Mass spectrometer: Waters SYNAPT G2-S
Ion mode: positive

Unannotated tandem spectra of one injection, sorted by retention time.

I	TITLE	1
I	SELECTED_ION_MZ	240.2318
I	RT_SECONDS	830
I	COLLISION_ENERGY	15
# Product m/z|Rel. Int.
108.082|97.1
127.062|100.0
157.964|79.4
160.987|96.5
164.988|85.1
178.005|76.5
181.074|79.4
195.047|82.4
200.964|79.4
235.894|79.4

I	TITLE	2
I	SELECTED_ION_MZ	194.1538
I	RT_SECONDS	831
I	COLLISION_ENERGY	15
# Product m/z|Rel. Int.
107.051|9.2
108.095|7.5
117.058|8.7
136.973|7.0
138.950|100.0
138.956|23.7
139.102|7.2
156.962|81.9
176.104|10.5
179.116|9.7

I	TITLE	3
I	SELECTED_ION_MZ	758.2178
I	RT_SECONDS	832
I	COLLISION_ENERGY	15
# Product m/z|Rel. Int.
147.066|21.1
221.082|17.1
221.086|10.7
281.051|100.0
282.052|18.7
326.965|11.1
341.019|45.8
342.019|11.5
355.071|15.3
415.034|11.6

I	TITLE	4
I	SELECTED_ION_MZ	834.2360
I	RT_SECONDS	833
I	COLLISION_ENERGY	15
# Product m/z|Rel. Int.
221.085|65.5
267.001|32.4
281.047|32.3
281.055|57.8
282.052|53.6
341.016|25.1
342.024|26.7
355.070|85.6
356.072|100.0
357.068|23.4

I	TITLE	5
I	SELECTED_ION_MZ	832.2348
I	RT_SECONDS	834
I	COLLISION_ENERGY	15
# Product m/z|Rel. Int.
147.066|20.5
221.084|44.2
267.000|23.6
281.051|70.9
282.053|31.0
341.019|30.2
355.070|100.0
356.070|28.3
357.067|16.5
415.035|14.4

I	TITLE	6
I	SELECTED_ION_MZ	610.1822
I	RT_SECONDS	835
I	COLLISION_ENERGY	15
# Product m/z|Rel. Int.
126.840|32.2
147.063|18.7
147.068|20.9
231.043|19.9
266.997|100.0
281.050|49.4
283.047|18.4
355.070|96.8
356.069|34.9
482.533|17.9

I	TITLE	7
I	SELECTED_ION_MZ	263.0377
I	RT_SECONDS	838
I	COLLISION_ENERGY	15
# Product m/z|Rel. Int.
122.096|63.6
124.122|52.3
128.064|97.7
130.968|93.2
158.074|79.5
191.081|84.1
192.085|65.8
192.099|59.1
236.127|63.6
245.052|100.0

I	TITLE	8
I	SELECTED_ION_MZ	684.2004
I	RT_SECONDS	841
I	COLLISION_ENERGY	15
# Product m/z|Rel. Int.
207.030|21.4
207.034|18.2
221.085|38.2
266.999|20.8
281.053|17.4
341.017|100.0
342.016|25.7
343.013|17.9
355.069|34.0
429.088|51.5

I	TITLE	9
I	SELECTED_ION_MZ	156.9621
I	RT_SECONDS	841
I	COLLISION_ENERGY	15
# Product m/z|Rel. Int.
103.703|41.2
110.073|97.1
115.053|25.7
116.362|62.8
126.573|50.0
138.951|100.0

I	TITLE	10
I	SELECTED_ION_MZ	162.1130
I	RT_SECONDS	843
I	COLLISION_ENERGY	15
# Product m/z|Rel. Int.
105.034|65.0
105.069|44.8
105.952|69.6
116.069|93.2
135.068|52.2
136.112|100.0
147.046|60.9
162.110|30.7

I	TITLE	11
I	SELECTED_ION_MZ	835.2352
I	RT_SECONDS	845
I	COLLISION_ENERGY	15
# Product m/z|Rel. Int.
221.085|39.3
266.998|41.2
281.052|57.8
282.050|31.4
283.050|25.5
341.016|23.3
355.070|100.0
356.070|42.8
357.064|70.3
416.041|30.2

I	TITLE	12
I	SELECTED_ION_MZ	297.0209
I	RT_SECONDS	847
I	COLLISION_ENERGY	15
# Product m/z|Rel. Int.
120.944|84.3
126.056|70.0
140.944|68.6
178.119|67.1
197.941|68.6
198.916|84.3
206.018|90.0
265.011|62.8
267.014|75.7
267.031|100.0

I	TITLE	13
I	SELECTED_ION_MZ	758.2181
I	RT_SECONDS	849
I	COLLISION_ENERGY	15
# Product m/z|Rel. Int.
147.066|30.8
221.085|23.8
281.051|100.0
282.051|21.3
283.051|17.9
326.967|13.3
341.018|39.7
342.019|13.3
355.067|16.1
503.109|13.1

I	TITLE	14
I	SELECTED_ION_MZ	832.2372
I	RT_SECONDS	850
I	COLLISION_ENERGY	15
# Product m/z|Rel. Int.
207.032|24.0
221.084|53.4
222.085|15.5
266.998|35.6
281.050|84.9
282.049|17.5
341.018|20.2
355.068|100.0
356.065|20.1
415.039|17.1

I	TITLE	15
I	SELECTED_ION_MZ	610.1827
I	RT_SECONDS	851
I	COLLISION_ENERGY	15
# Product m/z|Rel. Int.
221.086|25.5
222.079|16.5
266.999|55.5
281.050|42.9
282.049|30.3
334.917|15.8
355.071|100.0
356.068|17.6
357.065|25.6
400.981|25.6

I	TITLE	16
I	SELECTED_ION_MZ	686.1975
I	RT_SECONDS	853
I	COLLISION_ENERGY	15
# Product m/z|Rel. Int.
207.032|31.3
221.084|32.9
222.086|27.2
341.016|100.0
342.018|37.1
343.021|32.2
356.068|34.4
357.068|24.5
430.090|40.9
432.088|25.6

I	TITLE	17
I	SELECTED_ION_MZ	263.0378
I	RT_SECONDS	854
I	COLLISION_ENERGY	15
# Product m/z|Rel. Int.
163.071|28.9
164.032|27.9
164.949|32.7
175.091|26.9
183.044|25.8
184.965|30.8
204.085|41.4
220.058|100.0
220.142|37.5
232.133|26.9

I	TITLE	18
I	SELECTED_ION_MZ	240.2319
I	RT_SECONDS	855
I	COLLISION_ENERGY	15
# Product m/z|Rel. Int.
120.083|35.9
123.105|37.1
138.948|53.8
149.043|39.4
162.177|40.6
182.071|66.9
198.129|35.9
200.928|33.5
221.160|44.2
240.230|100.0

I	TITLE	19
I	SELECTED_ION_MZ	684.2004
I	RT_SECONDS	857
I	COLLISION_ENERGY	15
# Product m/z|Rel. Int.
147.067|35.8
207.032|35.1
221.086|52.1
266.998|25.7
281.055|32.9
341.019|100.0
343.020|29.2
355.069|50.3
429.089|70.4
430.084|27.5

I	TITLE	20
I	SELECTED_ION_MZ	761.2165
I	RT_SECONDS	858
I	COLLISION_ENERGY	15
# Product m/z|Rel. Int.
221.085|38.9
221.090|32.6
281.043|32.2
281.053|100.0
282.049|53.2
283.048|43.2
326.968|29.3
341.015|29.2
343.012|29.6
357.067|40.0

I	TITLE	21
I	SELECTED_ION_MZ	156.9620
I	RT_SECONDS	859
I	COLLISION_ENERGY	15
# Product m/z|Rel. Int.
127.049|100.0
138.951|97.0
139.032|82.4
140.951|44.1

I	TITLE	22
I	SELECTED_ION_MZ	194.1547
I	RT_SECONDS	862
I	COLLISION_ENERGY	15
# Product m/z|Rel. Int.
106.960|5.0
124.010|4.8
126.985|6.6
131.070|5.3
138.952|100.0
139.121|5.0
156.962|47.1
166.161|5.3
176.106|5.3
177.068|5.5

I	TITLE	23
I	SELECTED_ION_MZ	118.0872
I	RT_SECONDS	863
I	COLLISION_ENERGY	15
# Product m/z|Rel. Int.
118.086|100.0

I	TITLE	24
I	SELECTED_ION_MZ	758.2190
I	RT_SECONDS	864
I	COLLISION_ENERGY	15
# Product m/z|Rel. Int.
147.066|23.8
149.045|13.1
207.033|19.2
221.084|20.8
281.051|100.0
282.053|22.6
283.046|13.7
341.020|34.4
355.068|19.1
429.089|19.9

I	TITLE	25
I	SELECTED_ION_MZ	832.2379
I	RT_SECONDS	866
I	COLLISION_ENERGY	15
# Product m/z|Rel. Int.
221.086|41.2
266.998|45.9
281.051|72.2
282.053|25.4
283.044|21.0
341.017|49.1
342.015|26.4
355.068|100.0
356.075|21.8
400.981|24.6

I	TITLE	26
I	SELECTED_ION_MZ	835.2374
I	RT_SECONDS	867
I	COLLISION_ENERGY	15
# Product m/z|Rel. Int.
149.046|41.7
221.084|45.0
266.998|41.7
281.050|87.0
283.049|100.0
355.067|70.4
355.075|42.4
356.063|33.8
357.064|68.3
357.073|83.3

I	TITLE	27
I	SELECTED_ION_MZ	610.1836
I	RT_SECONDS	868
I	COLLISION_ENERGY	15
# Product m/z|Rel. Int.
147.067|38.4
266.997|36.5
281.054|56.4
355.069|100.0
356.069|30.5
356.076|26.3
357.066|23.8
400.984|22.2
401.987|23.2
610.188|12.6

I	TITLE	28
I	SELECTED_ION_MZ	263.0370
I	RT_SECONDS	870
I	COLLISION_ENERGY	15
# Product m/z|Rel. Int.
104.107|77.1
120.937|52.4
133.052|62.3
158.949|67.2
161.055|47.5
165.111|47.5
179.001|50.8
193.177|57.4
194.992|67.2
234.080|100.0

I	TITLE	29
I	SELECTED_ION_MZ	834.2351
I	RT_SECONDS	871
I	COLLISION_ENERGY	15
# Product m/z|Rel. Int.
147.065|31.8
221.083|29.3
266.997|39.1
268.000|25.8
281.050|82.1
282.051|30.1
341.016|28.1
355.070|100.0
356.067|71.4
357.066|64.6

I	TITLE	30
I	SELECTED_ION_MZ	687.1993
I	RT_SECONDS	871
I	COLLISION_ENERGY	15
# Product m/z|Rel. Int.
147.068|68.7
207.031|49.2
221.081|74.6
268.995|53.1
341.016|100.0
342.014|81.2
343.015|68.8
343.021|53.1
355.066|79.8
431.092|55.3

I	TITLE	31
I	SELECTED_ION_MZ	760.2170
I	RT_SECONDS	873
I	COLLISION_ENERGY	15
# Product m/z|Rel. Int.
147.067|70.5
207.035|63.1
281.048|98.4
281.055|88.6
282.052|100.0
283.052|73.7
341.019|78.6
342.023|41.7
343.015|54.5
417.032|43.3

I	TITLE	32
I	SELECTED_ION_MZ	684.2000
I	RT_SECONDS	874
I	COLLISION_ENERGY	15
# Product m/z|Rel. Int.
147.065|43.2
207.033|53.1
221.084|45.2
267.001|32.1
281.050|37.5
341.018|100.0
342.020|45.7
343.014|30.9
355.068|61.8
429.089|56.3

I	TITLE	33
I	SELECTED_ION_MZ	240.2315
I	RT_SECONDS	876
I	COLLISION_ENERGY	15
# Product m/z|Rel. Int.
126.095|100.0
136.971|52.5
150.025|79.6
162.989|44.1
164.984|89.8
165.089|71.2
193.032|67.8
194.108|57.6
199.123|81.3
223.043|44.1

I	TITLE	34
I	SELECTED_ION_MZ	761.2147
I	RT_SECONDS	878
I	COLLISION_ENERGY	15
# Product m/z|Rel. Int.
207.031|35.6
221.086|89.8
267.001|27.6
281.043|26.4
281.051|100.0
283.049|97.3
341.016|41.2
342.018|50.4
343.012|41.9
429.084|23.4

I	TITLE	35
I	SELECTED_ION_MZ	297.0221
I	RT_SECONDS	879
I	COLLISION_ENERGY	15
# Product m/z|Rel. Int.
138.951|42.7
148.084|56.1
194.120|58.5
198.923|100.0
199.913|45.1
213.938|81.7
216.923|79.5
248.990|67.1
265.018|49.4
265.025|53.0

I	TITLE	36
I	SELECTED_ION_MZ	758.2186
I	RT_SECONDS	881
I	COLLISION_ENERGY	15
# Product m/z|Rel. Int.
147.065|30.4
207.031|20.6
221.084|20.8
266.998|20.4
281.051|100.0
282.050|33.3
341.018|40.3
342.019|19.1
355.069|23.5
415.034|18.3

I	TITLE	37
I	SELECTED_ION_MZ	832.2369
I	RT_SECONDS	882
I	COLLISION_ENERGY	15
# Product m/z|Rel. Int.
147.068|19.0
221.082|52.6
267.000|41.3
281.052|75.6
282.052|24.6
341.013|40.5
355.072|100.0
356.072|27.1
357.063|21.8
415.036|18.5

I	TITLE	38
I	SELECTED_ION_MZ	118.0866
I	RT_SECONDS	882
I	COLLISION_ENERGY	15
# Product m/z|Rel. Int.
103.056|31.2
118.090|100.0

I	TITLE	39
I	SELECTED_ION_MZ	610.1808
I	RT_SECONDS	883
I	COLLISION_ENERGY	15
# Product m/z|Rel. Int.
149.043|21.7
221.084|50.9
231.044|21.7
266.998|89.3
281.044|28.9
281.053|53.4
326.964|32.0
355.063|20.9
355.071|100.0
356.072|56.6

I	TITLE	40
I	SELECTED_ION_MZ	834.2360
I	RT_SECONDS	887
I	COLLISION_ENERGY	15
# Product m/z|Rel. Int.
221.086|29.1
222.085|24.4
281.051|60.7
282.050|30.4
283.051|25.2
341.014|30.5
355.068|100.0
356.067|35.2
356.076|26.0
357.068|44.0

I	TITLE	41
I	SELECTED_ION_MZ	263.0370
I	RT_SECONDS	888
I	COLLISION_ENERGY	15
# Product m/z|Rel. Int.
100.022|68.1
104.107|59.6
125.060|68.1
144.865|59.6
169.081|78.7
194.020|70.2
194.081|74.5
221.169|100.0
229.091|100.0
233.107|72.4

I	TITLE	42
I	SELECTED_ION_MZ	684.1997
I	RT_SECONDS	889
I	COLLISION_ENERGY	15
# Product m/z|Rel. Int.
147.066|24.8
207.032|31.0
221.083|33.2
266.998|22.0
341.017|100.0
342.017|30.9
343.016|22.1
355.070|41.0
429.092|18.9
430.087|24.1

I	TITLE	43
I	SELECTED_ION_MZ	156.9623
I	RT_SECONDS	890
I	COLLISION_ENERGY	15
# Product m/z|Rel. Int.
108.046|62.3
110.070|44.8
119.914|47.9
131.054|22.4
138.951|28.1
138.956|100.0
141.053|36.7
156.962|35.2

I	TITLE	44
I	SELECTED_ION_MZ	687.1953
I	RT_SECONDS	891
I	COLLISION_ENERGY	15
# Product m/z|Rel. Int.
149.063|38.9
221.084|60.3
267.002|46.5
281.051|40.5
341.017|70.2
342.018|57.6
343.018|100.0
357.070|47.4
429.095|42.8
431.091|54.7

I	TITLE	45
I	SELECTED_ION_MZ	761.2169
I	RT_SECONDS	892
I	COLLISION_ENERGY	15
# Product m/z|Rel. Int.
147.066|46.5
207.033|47.7
221.085|54.6
281.052|100.0
282.048|97.0
283.050|83.5
284.047|39.3
342.020|47.7
343.011|61.8
664.677|32.7

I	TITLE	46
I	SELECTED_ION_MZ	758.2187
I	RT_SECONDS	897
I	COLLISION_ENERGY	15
# Product m/z|Rel. Int.
147.065|24.6
207.033|14.4
221.084|28.2
267.001|13.3
281.051|100.0
282.051|22.1
283.048|14.9
341.019|51.8
355.069|26.9
429.087|14.8

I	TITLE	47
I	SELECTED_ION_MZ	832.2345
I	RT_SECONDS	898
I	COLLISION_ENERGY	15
# Product m/z|Rel. Int.
207.031|19.2
221.083|42.4
267.000|25.4
281.051|59.8
282.053|22.8
341.017|28.6
355.069|100.0
356.073|34.9
415.035|23.8
832.236|23.6

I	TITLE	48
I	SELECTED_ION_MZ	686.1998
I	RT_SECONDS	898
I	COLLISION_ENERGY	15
# Product m/z|Rel. Int.
147.066|37.4
207.032|60.2
221.086|49.7
222.090|35.2
267.001|35.7
341.018|100.0
342.019|77.8
343.017|56.6
430.092|39.6
431.085|49.5

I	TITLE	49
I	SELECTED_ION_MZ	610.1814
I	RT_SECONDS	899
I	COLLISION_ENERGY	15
# Product m/z|Rel. Int.
147.065|23.5
221.084|31.6
266.999|88.0
281.050|100.0
355.069|89.3
356.065|26.4
356.077|23.8
357.068|21.9
400.987|32.1
610.182|28.1

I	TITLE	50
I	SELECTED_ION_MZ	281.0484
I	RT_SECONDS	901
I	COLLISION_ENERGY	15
# Product m/z|Rel. Int.
116.045|14.0
152.106|18.9
178.966|16.1
179.001|15.0
180.911|16.1
198.919|100.0
200.909|14.2
216.927|16.1
250.965|15.9
265.016|33.9

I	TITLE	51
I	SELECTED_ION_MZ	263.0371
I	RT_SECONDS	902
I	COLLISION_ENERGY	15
# Product m/z|Rel. Int.
117.071|100.0
162.989|71.8
171.102|61.5
178.963|62.7
178.969|58.1
179.121|94.9
192.098|61.5
219.172|100.0
229.057|74.4
247.188|71.8

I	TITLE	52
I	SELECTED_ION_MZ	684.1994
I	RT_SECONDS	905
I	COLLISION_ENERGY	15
# Product m/z|Rel. Int.
147.066|30.9
207.032|45.2
221.084|41.0
266.998|40.1
281.051|30.6
341.017|100.0
342.018|38.3
343.016|20.4
355.069|42.6
429.088|48.8

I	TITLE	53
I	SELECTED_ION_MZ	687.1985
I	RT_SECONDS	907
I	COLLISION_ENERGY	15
# Product m/z|Rel. Int.
207.033|51.6
221.084|44.4
266.998|53.4
268.993|41.4
341.019|54.1
342.018|58.5
343.016|100.0
344.014|50.7
355.065|36.4
431.082|66.8

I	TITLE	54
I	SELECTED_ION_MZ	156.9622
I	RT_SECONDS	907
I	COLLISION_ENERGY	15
# Product m/z|Rel. Int.
115.051|51.9
130.994|48.7
141.025|58.4
141.066|30.5
141.071|66.8
143.077|100.0
156.962|84.4

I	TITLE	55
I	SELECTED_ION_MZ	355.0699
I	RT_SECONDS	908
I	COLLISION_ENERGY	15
# Product m/z|Rel. Int.
157.171|42.5
229.158|28.0
238.928|33.7
250.968|36.3
263.037|26.4
266.998|100.0
268.981|22.3
314.172|32.1
324.985|65.3
326.985|27.5

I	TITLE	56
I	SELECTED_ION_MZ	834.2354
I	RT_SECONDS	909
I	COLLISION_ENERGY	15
# Product m/z|Rel. Int.
221.084|73.9
266.999|36.9
281.051|87.1
282.050|30.4
283.049|43.3
341.017|21.8
355.069|100.0
356.070|68.3
357.065|46.4
834.241|21.7

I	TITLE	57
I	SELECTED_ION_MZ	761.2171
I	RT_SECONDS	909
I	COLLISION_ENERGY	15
# Product m/z|Rel. Int.
147.066|32.5
207.031|23.0
221.085|39.9
281.052|100.0
282.050|47.7
283.048|76.5
341.017|32.9
342.019|27.3
343.016|48.1
505.103|19.4

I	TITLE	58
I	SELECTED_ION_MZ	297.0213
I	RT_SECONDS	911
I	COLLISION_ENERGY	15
# Product m/z|Rel. Int.
113.008|25.2
126.056|27.7
190.086|25.8
198.915|31.7
198.921|53.3
203.006|36.8
212.935|33.4
216.925|38.4
248.989|67.4
281.049|100.0

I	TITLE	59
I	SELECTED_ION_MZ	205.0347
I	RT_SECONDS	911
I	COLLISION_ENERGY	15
# Product m/z|Rel. Int.
104.946|10.5
162.094|21.0
163.098|14.6
165.111|16.3
176.074|16.9
178.123|54.1
179.127|15.4
192.139|100.0
193.144|49.6
193.150|14.6

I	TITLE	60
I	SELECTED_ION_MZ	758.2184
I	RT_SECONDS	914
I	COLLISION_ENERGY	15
# Product m/z|Rel. Int.
147.065|22.6
207.032|17.7
221.084|29.8
281.051|100.0
282.051|28.6
326.965|14.2
341.017|52.4
355.069|16.7
415.034|15.8
503.106|15.3

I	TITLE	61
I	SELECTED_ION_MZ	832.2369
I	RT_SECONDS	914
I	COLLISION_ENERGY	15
# Product m/z|Rel. Int.
147.066|18.2
207.033|20.6
221.085|51.8
266.999|33.6
281.051|74.4
341.017|29.1
355.069|100.0
356.070|34.8
357.067|18.9
832.239|17.6

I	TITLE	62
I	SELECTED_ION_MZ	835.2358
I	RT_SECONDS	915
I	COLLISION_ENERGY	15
# Product m/z|Rel. Int.
221.084|47.2
222.086|24.9
266.999|39.9
281.052|56.2
282.052|25.8
283.048|45.3
341.017|23.7
355.070|100.0
356.070|70.7
357.067|88.7

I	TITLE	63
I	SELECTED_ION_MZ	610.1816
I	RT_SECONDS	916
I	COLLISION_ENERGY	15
# Product m/z|Rel. Int.
221.085|49.0
266.999|80.4
267.999|24.1
281.050|55.6
282.055|13.8
355.069|100.0
357.066|37.8
400.981|38.7
401.985|15.4
402.987|12.9

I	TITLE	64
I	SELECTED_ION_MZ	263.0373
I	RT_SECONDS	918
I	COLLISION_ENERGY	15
# Product m/z|Rel. Int.
110.961|93.4
168.997|42.6
175.077|44.7
177.126|100.0
178.962|100.0
189.129|46.8
205.018|49.5
221.119|51.1
221.198|61.7
222.959|53.2

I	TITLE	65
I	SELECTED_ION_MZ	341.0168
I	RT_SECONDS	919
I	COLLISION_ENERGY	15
# Product m/z|Rel. Int.
109.927|14.5
240.231|23.5
241.235|6.2
273.254|4.6
281.057|5.1
296.919|11.4
324.986|17.9
326.964|100.0
327.965|18.8
327.971|4.0

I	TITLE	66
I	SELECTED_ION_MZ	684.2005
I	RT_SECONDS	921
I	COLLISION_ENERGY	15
# Product m/z|Rel. Int.
207.032|51.4
221.085|45.1
266.999|40.4
281.051|35.4
341.016|100.0
342.018|42.4
343.013|22.0
355.069|43.9
429.087|44.7
430.091|20.6

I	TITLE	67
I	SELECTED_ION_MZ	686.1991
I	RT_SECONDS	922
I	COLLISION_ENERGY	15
# Product m/z|Rel. Int.
207.033|37.5
221.085|55.8
267.000|35.5
341.016|100.0
342.019|75.9
343.011|32.5
343.017|61.2
355.068|35.4
430.088|39.8
431.087|55.0

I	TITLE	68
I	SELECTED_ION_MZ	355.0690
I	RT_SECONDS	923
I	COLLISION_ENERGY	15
# Product m/z|Rel. Int.
229.154|12.1
250.966|34.3
251.964|11.9
266.998|100.0
268.973|12.1
268.999|20.1
324.982|43.4
324.994|12.0
326.966|37.0
355.068|18.3

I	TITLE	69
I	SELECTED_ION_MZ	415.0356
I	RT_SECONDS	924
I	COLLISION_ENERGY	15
# Product m/z|Rel. Int.
147.067|11.8
296.921|19.3
326.959|30.0
326.968|100.0
327.967|52.1
328.961|34.3
336.852|9.9
384.958|30.9
387.959|8.0
400.979|39.9

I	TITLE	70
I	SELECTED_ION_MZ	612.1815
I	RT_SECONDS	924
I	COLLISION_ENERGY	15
# Product m/z|Rel. Int.
221.083|28.4
267.002|34.7
267.999|54.1
268.995|73.8
281.052|93.0
283.048|39.7
355.071|100.0
356.071|94.9
357.065|41.3
402.979|37.0

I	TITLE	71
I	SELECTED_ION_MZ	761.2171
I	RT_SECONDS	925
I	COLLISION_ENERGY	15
# Product m/z|Rel. Int.
147.066|40.7
221.085|58.1
281.050|100.0
282.051|62.9
283.051|66.1
341.016|54.5
342.019|34.4
343.016|42.0
471.785|34.9
761.216|31.1

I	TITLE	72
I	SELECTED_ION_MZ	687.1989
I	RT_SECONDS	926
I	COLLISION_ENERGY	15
# Product m/z|Rel. Int.
221.085|43.8
266.997|45.7
341.016|75.6
342.019|63.7
343.014|100.0
344.015|50.4
357.060|41.2
357.071|35.2
431.085|70.5
432.084|33.0

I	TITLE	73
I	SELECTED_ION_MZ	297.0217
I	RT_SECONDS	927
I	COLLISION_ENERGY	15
# Product m/z|Rel. Int.
248.989|100.0
250.987|61.8
265.020|31.0
265.025|33.6
266.997|36.4
267.015|31.8
267.036|48.9
281.051|64.7
282.046|34.1
282.052|32.3

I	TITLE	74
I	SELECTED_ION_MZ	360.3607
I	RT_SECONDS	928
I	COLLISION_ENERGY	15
# Product m/z|Rel. Int.
244.174|32.6
268.295|71.5
298.921|27.9
324.992|36.0
326.960|30.0
328.962|39.8
328.971|27.6
338.192|27.3
344.199|26.7
360.360|100.0

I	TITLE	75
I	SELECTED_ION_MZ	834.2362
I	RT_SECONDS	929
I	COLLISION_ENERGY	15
# Product m/z|Rel. Int.
147.065|24.2
221.085|62.9
266.999|42.7
281.051|63.5
282.051|30.2
283.046|24.5
355.069|100.0
356.069|56.6
357.068|49.5
834.234|31.2

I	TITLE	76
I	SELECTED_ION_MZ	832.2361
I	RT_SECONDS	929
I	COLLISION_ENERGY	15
# Product m/z|Rel. Int.
147.066|13.7
207.032|14.0
221.085|41.6
266.998|30.7
281.051|61.2
282.051|13.5
341.016|26.7
355.069|100.0
356.069|30.5
357.067|14.2

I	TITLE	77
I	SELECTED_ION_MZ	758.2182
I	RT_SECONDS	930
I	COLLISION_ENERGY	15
# Product m/z|Rel. Int.
147.066|27.6
207.032|20.4
221.084|25.4
266.998|14.7
281.051|100.0
282.051|22.9
341.017|45.4
355.069|14.7
415.035|14.7
429.088|14.1

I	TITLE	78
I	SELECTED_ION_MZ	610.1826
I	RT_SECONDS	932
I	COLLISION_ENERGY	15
# Product m/z|Rel. Int.
147.067|14.7
221.084|42.0
266.995|29.5
267.000|53.9
267.998|17.6
268.994|15.4
281.054|25.6
355.068|100.0
356.075|22.8
357.074|13.7

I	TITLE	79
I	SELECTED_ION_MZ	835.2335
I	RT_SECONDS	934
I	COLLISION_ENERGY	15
# Product m/z|Rel. Int.
147.066|42.8
221.086|35.2
266.998|48.2
281.051|62.1
282.052|58.8
283.053|45.9
355.064|42.3
355.071|87.3
356.070|100.0
357.066|55.5

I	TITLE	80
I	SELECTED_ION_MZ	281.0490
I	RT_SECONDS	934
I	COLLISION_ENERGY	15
# Product m/z|Rel. Int.
178.965|95.2
181.000|59.1
191.005|32.9
198.918|47.4
248.987|100.0
250.968|94.5
250.974|40.5
265.019|57.0
266.997|66.0
281.046|31.2

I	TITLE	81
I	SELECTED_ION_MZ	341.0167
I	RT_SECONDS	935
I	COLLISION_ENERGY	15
# Product m/z|Rel. Int.
120.982|4.1
146.999|8.9
240.232|20.0
284.051|3.9
296.918|20.2
296.926|8.6
324.982|20.8
326.965|100.0
327.964|11.2
327.970|11.4

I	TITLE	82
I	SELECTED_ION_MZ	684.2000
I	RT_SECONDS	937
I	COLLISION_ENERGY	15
# Product m/z|Rel. Int.
147.067|18.6
207.032|35.8
221.084|42.4
266.999|27.0
281.050|22.1
341.017|100.0
342.019|22.0
355.069|29.8
400.982|17.2
429.088|44.6

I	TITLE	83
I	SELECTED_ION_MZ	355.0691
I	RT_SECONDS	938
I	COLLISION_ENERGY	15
# Product m/z|Rel. Int.
150.045|63.7
250.965|31.2
250.971|40.6
251.970|25.1
253.928|54.6
253.967|38.0
267.000|100.0
267.999|26.2
324.987|91.7
326.962|54.2

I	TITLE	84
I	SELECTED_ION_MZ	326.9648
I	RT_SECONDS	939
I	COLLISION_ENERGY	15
# Product m/z|Rel. Int.
132.024|100.0
135.068|51.3
149.123|57.9
152.066|92.1
153.071|57.9
215.020|52.6
268.978|68.4
268.994|57.9
296.937|54.0
299.049|71.0

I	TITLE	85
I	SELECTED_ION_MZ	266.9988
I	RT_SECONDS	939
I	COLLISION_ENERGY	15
# Product m/z|Rel. Int.
107.089|53.9
141.071|42.3
178.964|100.0
179.968|55.4
180.944|50.0
204.983|33.1
226.099|36.9
249.989|37.7
250.219|39.2
250.968|77.7

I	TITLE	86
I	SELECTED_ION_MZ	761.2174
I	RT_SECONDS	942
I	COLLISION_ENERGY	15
# Product m/z|Rel. Int.
207.031|44.3
221.085|36.7
223.082|25.5
281.050|100.0
282.051|58.4
283.050|81.9
314.891|25.5
341.017|26.2
343.015|38.9
505.107|23.4

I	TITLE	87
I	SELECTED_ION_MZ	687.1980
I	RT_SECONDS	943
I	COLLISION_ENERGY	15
# Product m/z|Rel. Int.
147.066|40.2
207.030|70.5
209.031|40.5
221.086|41.2
341.016|82.1
342.018|94.1
343.015|100.0
344.015|51.4
355.069|41.2
431.082|61.2

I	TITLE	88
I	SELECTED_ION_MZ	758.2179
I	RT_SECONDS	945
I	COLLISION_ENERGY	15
# Product m/z|Rel. Int.
147.066|21.7
207.032|18.6
221.085|25.8
281.050|100.0
282.052|20.3
283.049|13.7
326.966|17.7
341.016|50.6
355.069|16.4
415.035|13.8

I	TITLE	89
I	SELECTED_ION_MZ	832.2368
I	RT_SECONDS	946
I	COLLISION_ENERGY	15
# Product m/z|Rel. Int.
147.066|18.9
207.032|17.6
221.084|46.5
266.999|31.5
281.050|75.1
282.051|19.8
341.017|22.4
355.068|100.0
356.070|25.4
832.238|17.9

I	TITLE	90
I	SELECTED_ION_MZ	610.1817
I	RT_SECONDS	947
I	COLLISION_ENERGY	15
# Product m/z|Rel. Int.
147.067|19.3
221.086|27.6
266.997|71.2
267.999|17.7
281.050|42.2
282.050|12.8
355.069|100.0
356.068|32.5
400.981|23.2
401.982|19.4

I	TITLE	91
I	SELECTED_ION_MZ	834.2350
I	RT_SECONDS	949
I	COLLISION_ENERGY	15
# Product m/z|Rel. Int.
147.066|29.6
221.084|56.5
222.085|25.0
281.050|76.0
282.051|36.8
283.047|40.3
341.018|26.7
355.068|100.0
356.067|61.9
357.064|35.3

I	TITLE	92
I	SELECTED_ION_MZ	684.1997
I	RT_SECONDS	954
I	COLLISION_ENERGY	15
# Product m/z|Rel. Int.
147.066|20.9
207.032|36.0
221.084|40.7
266.999|29.0
281.050|20.8
341.017|100.0
342.018|33.4
343.014|19.3
355.069|30.6
429.087|45.4

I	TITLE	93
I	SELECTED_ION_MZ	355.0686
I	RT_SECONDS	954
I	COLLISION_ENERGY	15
# Product m/z|Rel. Int.
250.965|44.1
250.972|28.8
266.994|61.2
267.002|100.0
267.996|25.4
268.993|30.4
324.984|76.5
326.965|96.7
327.000|47.1
341.018|65.0

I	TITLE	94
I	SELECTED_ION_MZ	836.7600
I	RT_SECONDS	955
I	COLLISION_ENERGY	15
# Product m/z|Rel. Int.
283.052|42.4
356.069|49.0
357.065|86.2
537.490|46.6
551.494|45.4
551.506|65.8
552.502|50.0
563.507|35.9
565.518|100.0
577.518|65.4

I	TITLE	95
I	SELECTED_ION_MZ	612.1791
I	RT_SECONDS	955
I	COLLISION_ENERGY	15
# Product m/z|Rel. Int.
147.064|52.4
221.082|60.2
266.995|56.0
267.000|55.6
267.999|57.1
268.997|100.0
281.050|76.5
355.072|68.6
357.069|56.5
358.066|44.0

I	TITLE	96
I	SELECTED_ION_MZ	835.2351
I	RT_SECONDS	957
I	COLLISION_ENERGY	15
# Product m/z|Rel. Int.
207.031|43.6
221.084|58.8
281.051|99.5
282.052|38.2
355.068|100.0
356.070|68.6
357.068|90.1
358.066|39.0
537.489|45.7
563.498|65.9

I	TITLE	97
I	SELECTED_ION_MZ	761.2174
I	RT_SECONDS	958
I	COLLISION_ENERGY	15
# Product m/z|Rel. Int.
100.873|50.1
147.065|30.9
221.083|33.4
222.086|34.3
281.050|99.7
282.050|52.7
283.049|100.0
341.016|29.2
342.020|43.0
343.011|31.3

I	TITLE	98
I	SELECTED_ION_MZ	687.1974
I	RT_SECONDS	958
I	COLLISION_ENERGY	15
# Product m/z|Rel. Int.
207.033|43.1
223.083|28.1
282.051|27.3
341.016|60.3
342.019|53.9
343.013|100.0
343.021|49.2
344.015|31.6
355.069|27.8
356.068|31.3

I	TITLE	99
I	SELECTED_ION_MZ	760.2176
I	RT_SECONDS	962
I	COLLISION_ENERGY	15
# Product m/z|Rel. Int.
147.066|33.0
207.031|41.5
221.084|30.6
281.051|100.0
282.050|71.3
283.048|39.2
341.016|47.2
342.016|39.6
343.013|25.3
760.218|21.1

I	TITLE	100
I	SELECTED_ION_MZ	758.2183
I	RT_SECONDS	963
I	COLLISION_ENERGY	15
# Product m/z|Rel. Int.
147.066|22.7
207.033|16.6
221.084|35.6
281.051|100.0
282.051|29.1
283.047|17.5
326.967|22.6
341.018|54.4
355.069|17.1
415.037|19.0
